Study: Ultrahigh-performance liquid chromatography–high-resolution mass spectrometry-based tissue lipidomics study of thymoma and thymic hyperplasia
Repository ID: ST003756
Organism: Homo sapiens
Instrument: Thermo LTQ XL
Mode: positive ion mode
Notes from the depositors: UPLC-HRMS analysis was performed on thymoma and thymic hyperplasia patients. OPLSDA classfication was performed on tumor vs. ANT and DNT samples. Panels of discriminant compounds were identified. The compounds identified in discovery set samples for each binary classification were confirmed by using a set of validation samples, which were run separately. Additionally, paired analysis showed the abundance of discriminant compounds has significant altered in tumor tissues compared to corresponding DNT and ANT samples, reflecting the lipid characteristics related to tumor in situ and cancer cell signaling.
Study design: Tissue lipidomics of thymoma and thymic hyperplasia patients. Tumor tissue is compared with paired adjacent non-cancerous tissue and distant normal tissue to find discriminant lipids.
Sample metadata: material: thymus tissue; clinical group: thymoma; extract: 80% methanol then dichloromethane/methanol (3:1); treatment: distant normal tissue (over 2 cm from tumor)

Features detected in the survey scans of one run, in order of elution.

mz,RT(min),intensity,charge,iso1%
679.706,14.98,7.8e3,-,-
680.708,14.98,5.7e3,-,-
980.842,14.98,3.6e3,-,-
877.728,14.98,3.4e3,-,-
636.553,14.98,3.1e3,-,-
139.049,14.98,3.0e3,-,-
185.164,14.98,2.8e3,-,-
716.636,15.00,8.3e3,1,47
661.665,15.00,4.8e3,-,-
598.539,15.00,3.5e3,-,-
606.633,15.00,3.5e3,-,-
224.956,15.00,3.0e3,-,-
117.146,15.00,2.4e3,-,-
829.711,15.00,2.4e3,-,-
795.696,15.02,3.7e3,-,-
429.292,15.02,3.3e3,-,-
841.712,15.04,2.4e4,1,46
693.684,15.04,1.6e4,1,59
992.842,15.04,6.3e3,1,69
966.828,15.04,5.4e3,1,51
964.811,15.04,5.2e3,1,83
803.698,15.04,5.0e3,-,-
990.826,15.04,3.6e3,-,-
194.117,15.04,3.3e3,-,-
795.671,15.05,5.0e4,1,42
974.746,15.05,2.9e4,1,48
940.793,15.05,2.5e4,1,64
660.662,15.05,1.1e4,-,-
568.563,15.05,1.0e4,-,-
628.548,15.05,8.8e3,1,47
652.658,15.05,4.9e3,-,-
174.127,15.05,2.8e3,-,-
769.655,15.07,2.0e4,1,48
629.602,15.07,2.7e3,-,-
982.783,15.07,2.4e3,-,-
622.611,15.09,5.2e4,1,36
775.268,15.09,1.6e4,1,47
885.659,15.09,1.4e4,1,36
667.668,15.09,1.2e4,1,35
837.677,15.09,8.5e3,1,53
800.300,15.09,7.3e3,1,60
643.631,15.09,6.4e3,-,-
969.812,15.09,3.5e3,-,-
1018.858,15.09,2.7e3,-,-
941.775,15.09,2.5e3,-,-
710.626,15.11,3.0e4,1,43
913.764,15.11,1.0e4,-,-
273.493,15.11,6.1e3,-,-
523.553,15.11,4.7e3,-,-
953.646,15.11,3.7e3,-,-
684.647,15.11,3.2e3,-,-
926.799,15.11,2.9e3,-,-
955.777,15.11,2.7e3,-,-
506.527,15.12,2.2e4,1,38
240.268,15.12,1.9e4,1,15
682.595,15.12,1.7e4,1,43
736.641,15.12,1.1e4,1,62
196.790,15.12,9.5e3,-,-
611.642,15.12,8.8e3,1,48
808.698,15.12,7.4e3,1,53
482.951,15.12,6.8e3,2,73
782.683,15.12,5.4e3,-,-
608.631,15.12,5.4e3,-,-
640.620,15.12,5.3e3,-,-
911.749,15.12,4.4e3,-,-
624.233,15.12,3.8e3,-,-
890.741,15.12,3.6e3,-,-
896.751,15.12,3.3e3,-,-
670.595,15.12,3.3e3,-,-
771.663,15.12,3.1e3,-,-
708.610,15.14,7.5e3,1,54
746.625,15.14,7.3e3,-,-
663.672,15.14,6.1e3,1,44
700.252,15.14,4.9e3,-,-
429.280,15.14,3.4e3,-,-
266.284,15.14,3.0e3,-,-
549.569,15.16,2.3e4,1,24
558.558,15.16,8.7e3,1,39
1002.828,15.16,3.5e3,-,-
884.731,15.16,2.8e3,-,-
719.598,15.16,2.8e3,-,-
580.564,15.16,2.5e3,-,-
268.299,15.17,3.2e4,1,12
762.657,15.17,2.8e3,-,-
966.792,15.19,1.4e4,1,55
768.668,15.19,9.9e3,-,-
992.806,15.19,8.0e3,1,77
982.803,15.19,5.3e3,-,-
676.657,15.19,4.7e3,-,-
918.771,15.19,3.9e3,1,84
864.725,15.19,3.9e3,-,-
849.733,15.19,3.0e3,-,-
167.154,15.19,2.6e3,-,-
100.808,15.21,5.7e4,-,-
100.919,15.21,5.0e4,-,-
822.714,15.21,1.9e4,1,61
796.698,15.21,1.4e4,1,50
957.265,15.21,9.4e3,1,75
151.096,15.21,6.7e3,-,-
968.818,15.21,3.5e3,-,-
